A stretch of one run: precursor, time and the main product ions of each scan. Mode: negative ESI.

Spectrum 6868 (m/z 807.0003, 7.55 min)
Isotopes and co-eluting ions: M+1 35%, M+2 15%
{mz:402.9931 ab:100; mz:403.9951 ab:3; mz:482.9620 ab:5; mz:806.9891 ab:4}

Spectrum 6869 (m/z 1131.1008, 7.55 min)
{mz:323.0247 ab:2; mz:402.9959 ab:13; mz:565.0486 ab:100; mz:566.0478 ab:4; mz:727.1022 ab:4; mz:806.9851 ab:1; mz:889.0770 ab:3; mz:969.0419 ab:22; mz:970.0657 ab:2; mz:1131.1055 ab:44}

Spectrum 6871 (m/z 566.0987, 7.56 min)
{mz:78.9589 ab:8; mz:96.9702 ab:4; mz:158.9247 ab:1; mz:211.0011 ab:2; mz:241.0146 ab:6; mz:242.0169 ab:4; mz:272.9558 ab:1; mz:280.0235 ab:1; mz:281.0260 ab:1; mz:320.9820 ab:3; mz:321.9822 ab:2; mz:323.0269 ab:74; mz:324.0302 ab:100; mz:325.0301 ab:3; mz:384.9820 ab:4; mz:385.9890 ab:6; mz:402.9954 ab:1; mz:403.9974 ab:2}

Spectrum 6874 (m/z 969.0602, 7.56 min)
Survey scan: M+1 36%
{mz:323.0269 ab:4; mz:402.9954 ab:9; mz:482.9521 ab:1; mz:565.0446 ab:100; mz:566.0471 ab:6; mz:645.0095 ab:2; mz:697.0947 ab:2; mz:727.0330 ab:1; mz:806.9960 ab:7; mz:969.0626 ab:9}

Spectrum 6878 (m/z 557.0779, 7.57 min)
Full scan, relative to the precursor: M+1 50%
{mz:78.9602 ab:8; mz:96.9702 ab:4; mz:150.9861 ab:2; mz:158.9229 ab:100; mz:174.9695 ab:2; mz:174.9825 ab:4; mz:176.9303 ab:14; mz:208.9791 ab:2; mz:210.9929 ab:2; mz:211.0031 ab:2; mz:238.8859 ab:8; mz:254.9377 ab:2; mz:272.9535 ab:8; mz:287.0029 ab:2; mz:290.9632 ab:2; mz:305.0186 ab:6; mz:346.0589 ab:57; mz:384.9847 ab:59; mz:402.9898 ab:28; mz:425.9906 ab:4; mz:482.9583 ab:22; mz:482.9830 ab:6}

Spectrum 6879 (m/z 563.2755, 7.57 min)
{mz:78.9602 ab:17; mz:96.9744 ab:17; mz:158.9229 ab:27; mz:176.9340 ab:17; mz:210.9949 ab:13; mz:238.8967 ab:38; mz:238.9945 ab:9; mz:241.0146 ab:26; mz:256.9046 ab:13; mz:272.9535 ab:27; mz:305.0161 ab:13; mz:318.9712 ab:13; mz:323.0269 ab:100; mz:346.0563 ab:22; mz:384.9792 ab:75; mz:385.9779 ab:13; mz:402.9982 ab:60; mz:464.9293 ab:22; mz:464.9536 ab:43; mz:465.9539 ab:32; mz:482.9460 ab:13; mz:482.9737 ab:13}

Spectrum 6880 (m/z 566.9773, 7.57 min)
{mz:78.9577 ab:7; mz:80.9630 ab:1; mz:96.9688 ab:4; mz:210.9990 ab:4; mz:213.0040 ab:1; mz:241.0102 ab:7; mz:242.0125 ab:4; mz:243.0169 ab:4; mz:282.0280 ab:1; mz:305.0235 ab:1; mz:320.9719 ab:2; mz:321.9746 ab:1; mz:323.0243 ab:74; mz:324.0328 ab:30; mz:325.0301 ab:100; mz:384.9820 ab:5; mz:385.9890 ab:2; mz:386.9917 ab:6; mz:402.9954 ab:1; mz:404.9978 ab:3}

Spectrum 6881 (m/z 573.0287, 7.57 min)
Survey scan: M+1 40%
{mz:78.9589 ab:8; mz:96.9661 ab:5; mz:111.0147 ab:3; mz:210.9990 ab:5; mz:241.0124 ab:8; mz:242.0081 ab:5; mz:243.0081 ab:5; mz:282.0233 ab:5; mz:305.0186 ab:6; mz:320.9769 ab:5; mz:322.9763 ab:5; mz:323.0218 ab:100; mz:324.0353 ab:36; mz:325.0326 ab:93; mz:328.9507 ab:5; mz:384.9765 ab:6; mz:386.9834 ab:10; mz:402.9982 ab:5; mz:404.9922 ab:6; mz:410.9636 ab:5; mz:567.0438 ab:70; mz:573.0287 ab:22}

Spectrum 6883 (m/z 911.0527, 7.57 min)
{mz:323.0168 ab:7; mz:323.0294 ab:7; mz:331.2253 ab:7; mz:384.9792 ab:27; mz:402.9841 ab:20; mz:403.0095 ab:20; mz:485.0728 ab:7; mz:565.0513 ab:87; mz:566.0337 ab:13; mz:566.0571 ab:13; mz:586.8616 ab:7; mz:587.0284 ab:100; mz:588.0128 ab:7; mz:588.0264 ab:13; mz:588.0502 ab:13; mz:629.0577 ab:20; mz:666.9654 ab:13; mz:667.0054 ab:7; mz:669.0282 ab:7; mz:669.0536 ab:20; mz:670.0389 ab:7; mz:709.0095 ab:65}

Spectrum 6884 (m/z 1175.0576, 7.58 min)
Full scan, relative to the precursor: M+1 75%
{mz:565.0312 ab:4; mz:565.0680 ab:2; mz:566.0337 ab:1; mz:587.0182 ab:1; mz:633.4672 ab:1; mz:688.9642 ab:1; mz:770.9910 ab:1; mz:850.9399 ab:2; mz:851.0219 ab:2; mz:911.0935 ab:1; mz:933.0242 ab:7; mz:964.0388 ab:1; mz:1012.9846 ab:10; mz:1013.0158 ab:5; mz:1171.3263 ab:1; mz:1175.0563 ab:100}

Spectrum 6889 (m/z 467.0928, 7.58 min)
{mz:84.0465 ab:22; mz:96.9717 ab:11; mz:105.9963 ab:11; mz:128.0327 ab:44; mz:143.0527 ab:17; mz:158.9249 ab:17; mz:160.0038 ab:17; mz:162.0221 ab:54; mz:169.0689 ab:11; mz:175.0162 ab:11; mz:177.0333 ab:11; mz:179.0432 ab:17; mz:197.0503 ab:17; mz:210.0859 ab:17; mz:226.0882 ab:11; mz:254.0773 ab:11; mz:272.0817 ab:28; mz:282.0379 ab:11; mz:286.0447 ab:11; mz:300.0528 ab:11; mz:304.0578 ab:100; mz:306.0826 ab:11}

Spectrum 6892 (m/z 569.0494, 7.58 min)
{mz:78.9615 ab:9; mz:96.9690 ab:3; mz:210.9993 ab:3; mz:241.0127 ab:10; mz:242.0129 ab:3; mz:272.9632 ab:2; mz:281.0311 ab:2; mz:320.9774 ab:9; mz:321.9776 ab:3; mz:323.0248 ab:81; mz:324.0307 ab:100; mz:325.0305 ab:32; mz:326.0320 ab:5; mz:327.0349 ab:5; mz:384.9770 ab:4; mz:385.9922 ab:7; mz:402.9960 ab:4; mz:403.9923 ab:5; mz:565.0588 ab:6; mz:566.0546 ab:49; mz:567.0479 ab:4; mz:569.0505 ab:18}

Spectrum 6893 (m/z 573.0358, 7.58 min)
{mz:78.9628 ab:26; mz:96.9648 ab:13; mz:111.0223 ab:13; mz:158.9285 ab:26; mz:204.9789 ab:13; mz:210.9993 ab:13; mz:300.0504 ab:13; mz:302.9562 ab:13; mz:316.9672 ab:13; mz:320.9799 ab:26; mz:322.9313 ab:13; mz:323.0273 ab:73; mz:324.0307 ab:78; mz:324.0534 ab:26; mz:325.0255 ab:26; mz:328.9460 ab:26; mz:384.9770 ab:26; mz:410.9898 ab:67; mz:461.0056 ab:52; mz:475.0555 ab:26; mz:566.0378 ab:100; mz:569.0673 ab:26}

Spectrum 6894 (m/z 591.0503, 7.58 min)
{mz:78.9590 ab:14; mz:96.9662 ab:7; mz:158.9249 ab:7; mz:200.9373 ab:7; mz:211.0034 ab:14; mz:267.0043 ab:14; mz:272.9539 ab:7; mz:280.0168 ab:14; mz:301.0467 ab:7; mz:323.0323 ab:100; mz:346.9618 ab:20; mz:346.9722 ab:7; mz:347.0638 ab:7; mz:349.0115 ab:14; mz:384.9798 ab:14; mz:385.9840 ab:7; mz:402.9988 ab:14; mz:410.9670 ab:7; mz:410.9841 ab:7; mz:461.0086 ab:7; mz:573.0295 ab:54; mz:591.0500 ab:52}

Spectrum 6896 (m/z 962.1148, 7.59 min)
{mz:78.9565 ab:3; mz:158.9214 ab:3; mz:174.9827 ab:3; mz:262.0133 ab:3; mz:272.9492 ab:3; mz:272.9562 ab:2; mz:280.0192 ab:11; mz:298.0287 ab:5; mz:298.0457 ab:3; mz:300.0406 ab:2; mz:305.0043 ab:2; mz:323.0222 ab:2; mz:359.9692 ab:2; mz:359.9985 ab:7; mz:380.0085 ab:5; mz:380.9952 ab:2; mz:381.0199 ab:2; mz:384.9743 ab:20; mz:402.9932 ab:11; mz:604.0506 ab:100; mz:605.0629 ab:3; mz:633.0756 ab:3}

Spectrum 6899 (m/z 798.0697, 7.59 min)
{mz:78.9603 ab:2; mz:323.0248 ab:9; mz:563.2798 ab:1; mz:565.0454 ab:100; mz:566.0579 ab:5; mz:587.0327 ab:25; mz:588.0408 ab:3; mz:666.9990 ab:5; mz:798.0608 ab:2}

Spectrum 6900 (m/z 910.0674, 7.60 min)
{mz:323.0147 ab:5; mz:402.9988 ab:7; mz:424.9622 ab:2; mz:446.9527 ab:2; mz:483.9631 ab:5; mz:533.8801 ab:2; mz:534.8577 ab:2; mz:551.8894 ab:2; mz:565.0353 ab:45; mz:566.0479 ab:2; mz:584.8762 ab:2; mz:585.8995 ab:2; mz:586.8965 ab:2; mz:587.0395 ab:20; mz:646.9568 ab:2; mz:666.9845 ab:5; mz:688.9467 ab:5; mz:688.9725 ab:12; mz:748.9979 ab:7; mz:749.0287 ab:5; mz:892.0375 ab:5; mz:910.0602 ab:100}

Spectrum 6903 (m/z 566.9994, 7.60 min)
{mz:78.9591 ab:7; mz:80.9644 ab:1; mz:96.9690 ab:4; mz:211.0036 ab:3; mz:213.0024 ab:1; mz:241.0129 ab:3; mz:243.0174 ab:2; mz:272.9588 ab:1; mz:274.9566 ab:1; mz:280.0241 ab:2; mz:307.0226 ab:1; mz:320.9802 ab:3; mz:321.9854 ab:2; mz:323.0250 ab:70; mz:324.0284 ab:29; mz:325.0333 ab:100; mz:384.9801 ab:5; mz:385.9843 ab:3; mz:386.9870 ab:9; mz:402.9935 ab:3; mz:403.9983 ab:2; mz:405.0015 ab:5}

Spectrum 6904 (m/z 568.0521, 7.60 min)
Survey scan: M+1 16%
{mz:78.9566 ab:13; mz:80.9644 ab:4; mz:96.9690 ab:15; mz:211.0036 ab:5; mz:213.0045 ab:3; mz:241.0129 ab:3; mz:243.0152 ab:3; mz:320.9751 ab:7; mz:322.9872 ab:4; mz:323.0301 ab:64; mz:323.9854 ab:4; mz:324.0309 ab:74; mz:325.0333 ab:75; mz:326.0322 ab:82; mz:384.9856 ab:5; mz:385.9870 ab:6; mz:386.9843 ab:11; mz:387.9911 ab:9; mz:402.9991 ab:8; mz:404.9987 ab:5; mz:405.9947 ab:4; mz:568.0559 ab:100}

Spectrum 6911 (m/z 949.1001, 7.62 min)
{mz:78.9566 ab:1; mz:111.0150 ab:1; mz:158.9215 ab:2; mz:272.9634 ab:2; mz:280.0241 ab:2; mz:282.0428 ab:1; mz:298.0338 ab:2; mz:300.0457 ab:2; mz:305.0070 ab:1; mz:323.0200 ab:1; mz:323.0427 ab:1; mz:359.9881 ab:2; mz:380.0088 ab:2; mz:384.9773 ab:9; mz:385.9870 ab:1; mz:402.9935 ab:7; mz:604.0511 ab:30; mz:605.0737 ab:2; mz:611.0264 ab:1; mz:643.0710 ab:5; mz:705.0394 ab:1; mz:949.0912 ab:100}

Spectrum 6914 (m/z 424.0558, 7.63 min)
{mz:74.0280 ab:6; mz:78.9604 ab:100; mz:96.9622 ab:6; mz:105.9935 ab:6; mz:120.0095 ab:6; mz:125.0707 ab:6; mz:128.0377 ab:6; mz:140.0171 ab:6; mz:152.0329 ab:6; mz:153.0620 ab:6; mz:160.0093 ab:6; mz:165.0663 ab:6; mz:171.0757 ab:12; mz:178.8817 ab:15; mz:179.8792 ab:15; mz:181.0589 ab:12; mz:209.0569 ab:9; mz:225.0481 ab:9; mz:253.0417 ab:30; mz:271.0563 ab:9; mz:312.9378 ab:9; mz:388.0134 ab:12}

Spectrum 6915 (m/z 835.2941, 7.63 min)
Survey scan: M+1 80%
{mz:290.0898 ab:100; mz:704.9427 ab:36; mz:722.9413 ab:29; mz:722.9980 ab:29; mz:832.6619 ab:29}

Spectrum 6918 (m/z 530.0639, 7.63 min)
{mz:78.9604 ab:14; mz:96.9718 ab:11; mz:138.9252 ab:1; mz:138.9749 ab:1; mz:156.9350 ab:2; mz:174.9495 ab:5; mz:198.9943 ab:2; mz:199.0022 ab:1; mz:210.9975 ab:2; mz:229.0136 ab:5; mz:264.0212 ab:1; mz:282.0335 ab:1; mz:282.0453 ab:1; mz:299.1071 ab:1; mz:300.0508 ab:100; mz:301.0471 ab:2; mz:308.9709 ab:1; mz:341.9863 ab:1; mz:378.0066 ab:2; mz:493.9934 ab:1; mz:494.0215 ab:1}

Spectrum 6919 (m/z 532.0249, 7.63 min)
{mz:78.9579 ab:17; mz:96.9663 ab:9; mz:128.0345 ab:4; mz:154.0545 ab:4; mz:158.9287 ab:9; mz:187.0752 ab:4; mz:198.9943 ab:9; mz:200.9993 ab:4; mz:210.0210 ab:4; mz:210.9894 ab:4; mz:229.0072 ab:4; mz:272.9589 ab:9; mz:282.0406 ab:4; mz:290.9832 ab:9; mz:299.1095 ab:4; mz:300.0556 ab:100; mz:301.0592 ab:9; mz:302.0352 ab:4; mz:303.0887 ab:13; mz:308.9709 ab:4; mz:320.0345 ab:4; mz:323.9906 ab:4}

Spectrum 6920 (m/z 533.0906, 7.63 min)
{mz:78.9579 ab:22; mz:96.9691 ab:100; mz:128.0313 ab:11; mz:176.9382 ab:11; mz:187.0656 ab:11; mz:187.0772 ab:22; mz:188.0567 ab:22; mz:198.9229 ab:22; mz:199.0081 ab:22; mz:199.0696 ab:11; mz:210.0271 ab:22; mz:210.9996 ab:33; mz:229.0136 ab:44; mz:285.0739 ab:44; mz:300.0532 ab:78; mz:301.0422 ab:22; mz:303.0862 ab:55; mz:308.9783 ab:22; mz:323.0302 ab:74; mz:401.9788 ab:33; mz:402.0070 ab:22; mz:402.9937 ab:22}

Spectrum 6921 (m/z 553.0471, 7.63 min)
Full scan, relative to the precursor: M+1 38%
{mz:78.9629 ab:5; mz:96.9608 ab:1; mz:96.9705 ab:4; mz:158.9269 ab:3; mz:182.0473 ab:1; mz:210.0291 ab:1; mz:211.0037 ab:5; mz:229.0136 ab:5; mz:280.0125 ab:1; mz:285.0692 ab:1; mz:300.0410 ab:3; mz:301.0641 ab:1; mz:303.0936 ab:3; mz:306.0805 ab:1; mz:323.0302 ab:100; mz:324.0311 ab:4; mz:324.0463 ab:3; mz:328.0220 ab:1; mz:328.0424 ab:1; mz:342.0175 ab:1; mz:344.1047 ab:1; mz:378.0913 ab:1}

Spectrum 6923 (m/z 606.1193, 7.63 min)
{mz:78.9591 ab:6; mz:96.9705 ab:4; mz:158.9234 ab:8; mz:176.9345 ab:6; mz:260.9616 ab:3; mz:264.0281 ab:3; mz:272.9543 ab:13; mz:282.0359 ab:27; mz:300.0508 ab:19; mz:305.0194 ab:5; mz:323.0277 ab:23; mz:343.9927 ab:3; mz:362.0039 ab:31; mz:384.9858 ab:100; mz:385.9817 ab:3; mz:402.9965 ab:34; mz:508.0933 ab:3}

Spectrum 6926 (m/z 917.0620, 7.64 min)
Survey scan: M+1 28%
{mz:384.9747 ab:1; mz:611.0440 ab:10; mz:835.2954 ab:12; mz:836.2866 ab:2; mz:836.3151 ab:1; mz:899.0567 ab:1; mz:914.1650 ab:1; mz:914.1947 ab:1; mz:917.0690 ab:100}

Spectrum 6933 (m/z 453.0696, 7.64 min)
{mz:70.0298 ab:20; mz:78.9590 ab:50; mz:96.9676 ab:30; mz:111.0178 ab:30; mz:120.0140 ab:20; mz:128.0359 ab:20; mz:143.0476 ab:30; mz:148.0056 ab:50; mz:158.9249 ab:100; mz:160.0056 ab:20; mz:175.0218 ab:20; mz:176.9380 ab:20; mz:179.0451 ab:20; mz:197.0543 ab:20; mz:225.0478 ab:20; mz:254.0840 ab:30; mz:272.0887 ab:30; mz:272.9655 ab:20; mz:304.0627 ab:60; mz:306.0752 ab:20; mz:384.9881 ab:30; mz:402.0798 ab:40}

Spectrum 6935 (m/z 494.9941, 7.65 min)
{mz:78.9590 ab:12; mz:96.9690 ab:5; mz:111.0178 ab:1; mz:150.9811 ab:2; mz:160.0091 ab:1; mz:171.0038 ab:2; mz:171.0112 ab:1; mz:174.9456 ab:1; mz:180.9869 ab:1; mz:192.9885 ab:1; mz:198.9167 ab:1; mz:210.9973 ab:3; mz:241.0062 ab:5; mz:280.0215 ab:3; mz:300.0382 ab:2; mz:300.0552 ab:2; mz:323.0298 ab:100; mz:364.9798 ab:2; mz:364.9933 ab:2; mz:382.9946 ab:8; mz:458.9745 ab:3; mz:462.0984 ab:5}

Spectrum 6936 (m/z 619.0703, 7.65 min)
{mz:78.9590 ab:16; mz:158.9267 ab:8; mz:179.0357 ab:8; mz:210.9993 ab:8; mz:265.1386 ab:8; mz:295.0356 ab:8; mz:313.0443 ab:16; mz:323.0273 ab:88; mz:375.0016 ab:8; mz:378.0034 ab:8; mz:380.0058 ab:8; mz:384.9771 ab:23; mz:396.0057 ab:16; mz:402.9988 ab:23; mz:408.0042 ab:8; mz:462.1045 ab:8; mz:619.0757 ab:100}

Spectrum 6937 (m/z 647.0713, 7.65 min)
{mz:78.9578 ab:4; mz:96.9745 ab:3; mz:210.9993 ab:2; mz:300.0455 ab:64; mz:323.0248 ab:100; mz:324.0282 ab:3; mz:328.0776 ab:1; mz:346.0594 ab:10; mz:347.0586 ab:1; mz:402.9847 ab:3; mz:403.0101 ab:1; mz:426.0144 ab:1; mz:549.1168 ab:1; mz:550.0787 ab:1; mz:619.0687 ab:1; mz:647.0748 ab:2}

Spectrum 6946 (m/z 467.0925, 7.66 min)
{mz:74.0292 ab:11; mz:78.9578 ab:11; mz:82.0299 ab:11; mz:96.9745 ab:11; mz:105.9948 ab:11; mz:120.0094 ab:11; mz:128.0375 ab:22; mz:143.0460 ab:28; mz:158.9249 ab:11; mz:160.0073 ab:11; mz:162.0239 ab:28; mz:175.0125 ab:17; mz:175.0237 ab:11; mz:179.0488 ab:28; mz:197.0484 ab:11; mz:200.9313 ab:11; mz:203.0502 ab:11; mz:210.0900 ab:11; mz:243.0611 ab:11; mz:254.0661 ab:17; mz:272.0841 ab:51; mz:304.0627 ab:100}

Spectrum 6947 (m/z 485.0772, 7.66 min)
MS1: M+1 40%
{mz:78.9603 ab:58; mz:96.9690 ab:21; mz:110.0311 ab:4; mz:110.9808 ab:4; mz:111.0178 ab:12; mz:120.9749 ab:4; mz:134.0432 ab:8; mz:138.9748 ab:8; mz:138.9864 ab:12; mz:210.9993 ab:8; mz:241.0149 ab:56; mz:272.0910 ab:8; mz:304.0529 ab:8; mz:313.0393 ab:21; mz:323.0324 ab:54; mz:346.0490 ab:17; mz:346.0699 ab:8; mz:365.0308 ab:12; mz:373.0423 ab:8; mz:442.0676 ab:12; mz:467.0684 ab:8; mz:485.0704 ab:100}

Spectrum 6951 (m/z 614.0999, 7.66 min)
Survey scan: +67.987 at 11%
{mz:78.9540 ab:11; mz:96.9676 ab:11; mz:138.9781 ab:7; mz:198.9167 ab:4; mz:199.0020 ab:4; mz:254.0527 ab:4; mz:271.0513 ab:4; mz:272.0539 ab:4; mz:272.9493 ab:4; mz:282.0497 ab:4; mz:289.9962 ab:4; mz:300.0431 ab:63; mz:301.0467 ab:4; mz:313.0468 ab:100; mz:314.0495 ab:7; mz:322.0356 ab:15; mz:323.0248 ab:15; mz:324.0358 ab:11; mz:346.0568 ab:7; mz:347.0639 ab:4; mz:369.9818 ab:4; mz:392.9943 ab:4}

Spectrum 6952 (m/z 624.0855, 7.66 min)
{mz:78.9615 ab:5; mz:96.9676 ab:2; mz:198.9960 ab:1; mz:210.9993 ab:1; mz:300.0455 ab:95; mz:301.0589 ab:3; mz:313.0344 ab:1; mz:313.0443 ab:2; mz:323.0248 ab:100; mz:324.0256 ab:3; mz:380.0140 ab:1; mz:402.9734 ab:1; mz:402.9988 ab:3; mz:606.0449 ab:1}

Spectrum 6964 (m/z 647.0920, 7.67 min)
{mz:78.9590 ab:8; mz:96.9675 ab:2; mz:198.9978 ab:3; mz:210.9931 ab:1; mz:299.1089 ab:1; mz:300.0477 ab:100; mz:301.0514 ab:2; mz:323.0271 ab:69; mz:324.0305 ab:3; mz:346.0565 ab:20; mz:380.0055 ab:1; mz:402.9929 ab:3; mz:426.0228 ab:1; mz:549.1098 ab:1}

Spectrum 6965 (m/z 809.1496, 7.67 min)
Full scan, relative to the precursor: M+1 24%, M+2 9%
{mz:78.9577 ab:2; mz:211.0073 ab:2; mz:272.9584 ab:2; mz:280.0213 ab:2; mz:282.0471 ab:2; mz:300.0575 ab:24; mz:301.0514 ab:2; mz:323.0296 ab:18; mz:324.0153 ab:2; mz:346.0539 ab:5; mz:384.9630 ab:2; mz:402.9957 ab:3; mz:463.1498 ab:2; mz:485.1071 ab:2; mz:565.0851 ab:3; mz:566.0441 ab:2; mz:566.9237 ab:2; mz:588.0643 ab:2; mz:606.0479 ab:2; mz:606.0687 ab:3; mz:626.0134 ab:2; mz:809.1536 ab:100}

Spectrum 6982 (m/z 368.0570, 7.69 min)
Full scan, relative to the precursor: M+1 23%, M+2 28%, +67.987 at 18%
{mz:58.0302 ab:4; mz:70.0650 ab:4; mz:74.0267 ab:8; mz:78.9590 ab:100; mz:83.0268 ab:4; mz:96.9704 ab:67; mz:99.0528 ab:4; mz:111.0208 ab:27; mz:114.0541 ab:34; mz:125.0721 ab:8; mz:127.0853 ab:8; mz:128.0343 ab:4; mz:134.0416 ab:4; mz:134.0530 ab:8; mz:138.9781 ab:12; mz:143.0493 ab:16; mz:150.9811 ab:12; mz:171.0736 ab:12; mz:171.0828 ab:12; mz:177.0371 ab:8; mz:192.0332 ab:8; mz:211.0034 ab:12}

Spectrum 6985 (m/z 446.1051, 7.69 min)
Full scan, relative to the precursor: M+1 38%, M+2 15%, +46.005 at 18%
{mz:78.9590 ab:23; mz:87.0433 ab:2; mz:96.9690 ab:20; mz:120.9641 ab:2; mz:128.0359 ab:5; mz:131.0360 ab:4; mz:136.0386 ab:2; mz:153.9898 ab:2; mz:154.9748 ab:4; mz:154.9853 ab:2; mz:172.0767 ab:4; mz:178.8815 ab:7; mz:180.9926 ab:4; mz:210.9973 ab:5; mz:211.0096 ab:5; mz:225.0183 ab:100; mz:243.0326 ab:9; mz:282.0379 ab:5; mz:285.0333 ab:4; mz:300.0406 ab:9; mz:345.0590 ab:14; mz:428.1051 ab:4}

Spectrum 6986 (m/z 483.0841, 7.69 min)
{mz:74.0243 ab:16; mz:78.9615 ab:16; mz:96.9704 ab:39; mz:100.0426 ab:39; mz:128.0343 ab:81; mz:143.0460 ab:23; mz:144.0291 ab:23; mz:146.0445 ab:16; mz:153.0653 ab:16; mz:160.0038 ab:16; mz:169.0580 ab:16; mz:175.0125 ab:16; mz:178.0181 ab:51; mz:179.0451 ab:23; mz:185.0396 ab:16; mz:225.0162 ab:31; mz:254.0751 ab:23; mz:272.0887 ab:46; mz:304.0652 ab:100; mz:306.0703 ab:31; mz:313.0394 ab:23; mz:446.1036 ab:31}

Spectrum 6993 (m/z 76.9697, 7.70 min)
{mz:59.9686 ab:100}

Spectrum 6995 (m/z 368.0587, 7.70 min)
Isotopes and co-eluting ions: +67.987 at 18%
{mz:74.0074 ab:1; mz:74.0255 ab:2; mz:78.9590 ab:100; mz:96.9690 ab:29; mz:99.0542 ab:2; mz:99.0598 ab:2; mz:105.9963 ab:1; mz:114.0586 ab:11; mz:120.0109 ab:1; mz:125.0658 ab:1; mz:127.0853 ab:1; mz:134.0416 ab:1; mz:134.0546 ab:1; mz:138.9764 ab:2; mz:143.0476 ab:5; mz:150.9760 ab:1; mz:151.0502 ab:1; mz:151.9790 ab:1; mz:153.0601 ab:1; mz:171.0736 ab:5; mz:192.0293 ab:2; mz:197.0523 ab:2}

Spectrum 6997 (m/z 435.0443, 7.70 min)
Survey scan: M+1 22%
{mz:78.9603 ab:23; mz:85.0284 ab:5; mz:96.9690 ab:29; mz:111.0178 ab:5; mz:113.0255 ab:14; mz:127.0473 ab:5; mz:127.0853 ab:5; mz:128.0343 ab:19; mz:132.0384 ab:5; mz:138.9830 ab:5; mz:145.0596 ab:5; mz:154.0613 ab:9; mz:173.0587 ab:9; mz:175.0292 ab:19; mz:210.9973 ab:9; mz:254.9852 ab:79; mz:259.0151 ab:9; mz:280.0239 ab:9; mz:288.0707 ab:9; mz:288.0826 ab:9; mz:323.0299 ab:100; mz:355.0833 ab:31}

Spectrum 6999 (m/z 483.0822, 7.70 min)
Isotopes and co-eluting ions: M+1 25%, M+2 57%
{mz:78.9578 ab:47; mz:96.9717 ab:39; mz:100.0369 ab:31; mz:105.9977 ab:15; mz:128.0359 ab:23; mz:143.0460 ab:23; mz:160.0020 ab:15; mz:175.0199 ab:15; mz:176.0047 ab:15; mz:178.0181 ab:53; mz:179.0470 ab:23; mz:180.9869 ab:15; mz:185.0568 ab:15; mz:197.0503 ab:23; mz:225.0162 ab:77; mz:243.0260 ab:23; mz:254.0773 ab:23; mz:272.0887 ab:56; mz:304.0701 ab:100; mz:306.0777 ab:23; mz:313.0418 ab:56; mz:446.0828 ab:31}

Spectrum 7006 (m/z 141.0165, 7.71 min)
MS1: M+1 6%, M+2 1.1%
{mz:59.0149 ab:100}

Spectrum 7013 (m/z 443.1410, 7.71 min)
{mz:78.9578 ab:100; mz:96.9538 ab:10; mz:96.9690 ab:51; mz:98.0234 ab:10; mz:115.0045 ab:21; mz:127.0521 ab:21; mz:128.0328 ab:71; mz:128.0471 ab:21; mz:132.0304 ab:31; mz:168.9923 ab:41; mz:171.0039 ab:10; mz:172.0676 ab:10; mz:180.8981 ab:10; mz:181.0664 ab:31; mz:198.9148 ab:21; mz:199.0655 ab:21; mz:273.0422 ab:21; mz:288.0804 ab:41; mz:327.1342 ab:21; mz:328.1184 ab:31; mz:346.0543 ab:31; mz:383.1377 ab:21}

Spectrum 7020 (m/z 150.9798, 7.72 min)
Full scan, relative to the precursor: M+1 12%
{mz:78.9566 ab:100}

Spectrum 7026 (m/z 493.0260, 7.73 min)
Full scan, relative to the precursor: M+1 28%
{mz:78.9578 ab:44; mz:96.9676 ab:14; mz:114.0152 ab:2; mz:150.9794 ab:6; mz:158.9215 ab:2; mz:168.9923 ab:32; mz:171.0039 ab:4; mz:199.0020 ab:4; mz:210.9974 ab:12; mz:226.0228 ab:2; mz:261.0022 ab:2; mz:271.9266 ab:2; mz:280.0263 ab:8; mz:282.0450 ab:2; mz:300.0456 ab:40; mz:300.0797 ab:2; mz:301.0419 ab:2; mz:321.0405 ab:2; mz:322.0105 ab:2; mz:323.0300 ab:100; mz:324.0258 ab:4}

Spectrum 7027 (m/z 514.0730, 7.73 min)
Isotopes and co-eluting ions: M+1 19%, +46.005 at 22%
{mz:74.0256 ab:5; mz:99.0556 ab:5; mz:105.9949 ab:5; mz:128.0312 ab:11; mz:143.0477 ab:30; mz:160.0092 ab:5; mz:168.9850 ab:8; mz:175.0126 ab:14; mz:175.0219 ab:5; mz:179.0433 ab:8; mz:197.0583 ab:8; mz:209.0120 ab:5; mz:210.0819 ab:5; mz:210.0982 ab:5; mz:226.0862 ab:5; mz:254.0751 ab:14; mz:272.0957 ab:100; mz:286.0567 ab:5; mz:300.0481 ab:14; mz:304.0604 ab:67; mz:323.0300 ab:25; mz:338.0529 ab:30}

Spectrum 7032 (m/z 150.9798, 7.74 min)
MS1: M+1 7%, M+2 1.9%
{mz:78.9578 ab:100}

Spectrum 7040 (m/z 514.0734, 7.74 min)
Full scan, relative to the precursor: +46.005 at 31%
{mz:78.9565 ab:3; mz:96.9690 ab:5; mz:106.0006 ab:3; mz:128.0391 ab:11; mz:143.0476 ab:30; mz:150.9777 ab:3; mz:160.0073 ab:3; mz:168.9867 ab:3; mz:169.0598 ab:3; mz:175.0199 ab:5; mz:179.0451 ab:18; mz:185.0491 ab:3; mz:197.0562 ab:7; mz:209.0018 ab:3; mz:210.0798 ab:3; mz:226.0819 ab:3; mz:254.0750 ab:9; mz:272.0887 ab:100; mz:286.0471 ab:5; mz:304.0578 ab:69; mz:323.0247 ab:36; mz:338.0475 ab:12}

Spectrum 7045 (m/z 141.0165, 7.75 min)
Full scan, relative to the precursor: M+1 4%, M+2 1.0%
{mz:59.0159 ab:100; mz:122.9082 ab:3}

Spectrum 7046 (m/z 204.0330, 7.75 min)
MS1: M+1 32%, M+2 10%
{mz:59.0137 ab:100; mz:132.0239 ab:50; mz:132.0416 ab:50}

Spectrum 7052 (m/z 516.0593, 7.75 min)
{mz:74.0195 ab:3; mz:78.9603 ab:37; mz:96.9731 ab:11; mz:128.0359 ab:3; mz:143.0476 ab:9; mz:150.9794 ab:6; mz:166.0931 ab:3; mz:168.9885 ab:100; mz:169.0653 ab:3; mz:179.0469 ab:3; mz:199.0019 ab:14; mz:210.9952 ab:3; mz:256.0858 ab:3; mz:271.9867 ab:3; mz:272.0887 ab:25; mz:273.0955 ab:3; mz:274.0926 ab:3; mz:300.0455 ab:46; mz:304.0651 ab:11; mz:338.0605 ab:6; mz:340.0450 ab:6; mz:346.0489 ab:75}

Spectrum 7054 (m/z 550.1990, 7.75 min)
{mz:96.9717 ab:20; mz:154.0613 ab:13; mz:198.0417 ab:13; mz:213.0986 ab:81; mz:243.0304 ab:20; mz:268.0661 ab:13; mz:272.0794 ab:13; mz:272.0956 ab:13; mz:304.0553 ab:13; mz:306.0752 ab:13; mz:311.0982 ab:13; mz:323.0374 ab:20; mz:333.1285 ab:20; mz:368.1165 ab:13; mz:368.1435 ab:13; mz:412.1500 ab:27; mz:431.1311 ab:20; mz:488.1420 ab:13; mz:488.1638 ab:20; mz:488.1886 ab:13; mz:514.1729 ab:13; mz:532.1963 ab:100}

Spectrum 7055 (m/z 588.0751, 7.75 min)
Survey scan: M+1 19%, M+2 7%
{mz:78.9565 ab:3; mz:110.0649 ab:2; mz:150.0450 ab:5; mz:158.9285 ab:7; mz:166.0894 ab:3; mz:210.9993 ab:2; mz:213.0966 ab:3; mz:229.0175 ab:2; mz:272.9585 ab:3; mz:281.1183 ab:7; mz:299.1286 ab:3; mz:304.9797 ab:10; mz:344.0313 ab:14; mz:362.0516 ab:35; mz:396.1399 ab:3; mz:424.0011 ab:20; mz:442.0173 ab:79; mz:443.0105 ab:3; mz:569.9358 ab:3; mz:570.2075 ab:3; mz:586.2125 ab:3; mz:588.0681 ab:100}

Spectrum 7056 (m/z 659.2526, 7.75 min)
{mz:78.9565 ab:6; mz:96.9676 ab:3; mz:150.0399 ab:3; mz:170.0460 ab:3; mz:304.9846 ab:6; mz:312.0407 ab:6; mz:346.0489 ab:13; mz:346.0646 ab:10; mz:352.1502 ab:26; mz:353.1424 ab:6; mz:362.0462 ab:13; mz:370.1602 ab:21; mz:387.1940 ab:13; mz:424.0040 ab:6; mz:426.0114 ab:6; mz:442.0085 ab:13; mz:467.1747 ab:100; mz:588.0749 ab:17; mz:588.0987 ab:6; mz:623.2290 ab:6; mz:641.2332 ab:46; mz:659.2592 ab:25}

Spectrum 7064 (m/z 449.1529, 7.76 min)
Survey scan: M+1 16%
{mz:41.9979 ab:3; mz:78.9590 ab:4; mz:88.0398 ab:15; mz:96.0110 ab:5; mz:113.0359 ab:51; mz:115.0075 ab:28; mz:130.0630 ab:4; mz:132.0303 ab:100; mz:141.0663 ab:4; mz:168.0327 ab:8; mz:185.0528 ab:20; mz:196.0770 ab:31; mz:197.0561 ab:4; mz:213.1006 ab:39; mz:214.0863 ab:33; mz:229.0451 ab:68; mz:311.0956 ab:7; mz:316.1095 ab:18; mz:329.1090 ab:43; mz:333.1309 ab:5; mz:334.1267 ab:15; mz:432.1409 ab:5}

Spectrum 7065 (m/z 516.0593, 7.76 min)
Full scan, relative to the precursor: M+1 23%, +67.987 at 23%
{mz:62.9625 ab:7; mz:78.9590 ab:23; mz:96.0110 ab:7; mz:96.9717 ab:17; mz:113.0404 ab:10; mz:115.0014 ab:10; mz:128.0327 ab:10; mz:132.0319 ab:32; mz:143.0425 ab:7; mz:168.9866 ab:84; mz:197.0561 ab:10; mz:213.0965 ab:25; mz:214.0863 ab:14; mz:229.0408 ab:17; mz:254.0794 ab:10; mz:271.9981 ab:10; mz:272.0839 ab:18; mz:274.0878 ab:10; mz:304.0625 ab:10; mz:329.1039 ab:10; mz:346.0540 ab:100; mz:449.1624 ab:20}

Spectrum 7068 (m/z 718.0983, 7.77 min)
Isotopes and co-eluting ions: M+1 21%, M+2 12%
{mz:78.9552 ab:1; mz:96.9717 ab:2; mz:150.9759 ab:2; mz:200.2307 ab:1; mz:210.9992 ab:2; mz:259.0240 ab:1; mz:323.0271 ab:5; mz:323.0448 ab:2; mz:338.0396 ab:1; mz:346.0566 ab:4; mz:371.0337 ab:28; mz:372.0331 ab:2; mz:389.0403 ab:1; mz:407.9983 ab:1; mz:408.0097 ab:1; mz:426.0315 ab:2; mz:458.1016 ab:2; mz:498.0483 ab:5; mz:540.0565 ab:1; mz:548.1094 ab:1; mz:652.0774 ab:6; mz:718.0934 ab:100}

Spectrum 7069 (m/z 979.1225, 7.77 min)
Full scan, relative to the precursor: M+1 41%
{mz:96.9689 ab:1; mz:346.0513 ab:2; mz:371.0283 ab:4; mz:371.0391 ab:1; mz:498.0295 ab:1; mz:634.0620 ab:1; mz:650.0660 ab:3; mz:652.0630 ab:3; mz:673.0764 ab:1; mz:673.1201 ab:1; mz:718.0406 ab:1; mz:718.0971 ab:6; mz:719.0916 ab:2; mz:729.0165 ab:1; mz:805.9672 ab:2; mz:828.0647 ab:1; mz:844.0316 ab:1; mz:976.0132 ab:2; mz:979.1193 ab:100}

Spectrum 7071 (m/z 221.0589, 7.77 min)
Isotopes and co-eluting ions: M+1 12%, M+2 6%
{mz:59.0116 ab:50; mz:78.9590 ab:100; mz:120.0108 ab:100}

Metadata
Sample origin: Homo sapiens
MS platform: ABI Sciex 6600 TripleTOF
Material: Cultured cells
Genotype: circLARP2 knockout
Strain: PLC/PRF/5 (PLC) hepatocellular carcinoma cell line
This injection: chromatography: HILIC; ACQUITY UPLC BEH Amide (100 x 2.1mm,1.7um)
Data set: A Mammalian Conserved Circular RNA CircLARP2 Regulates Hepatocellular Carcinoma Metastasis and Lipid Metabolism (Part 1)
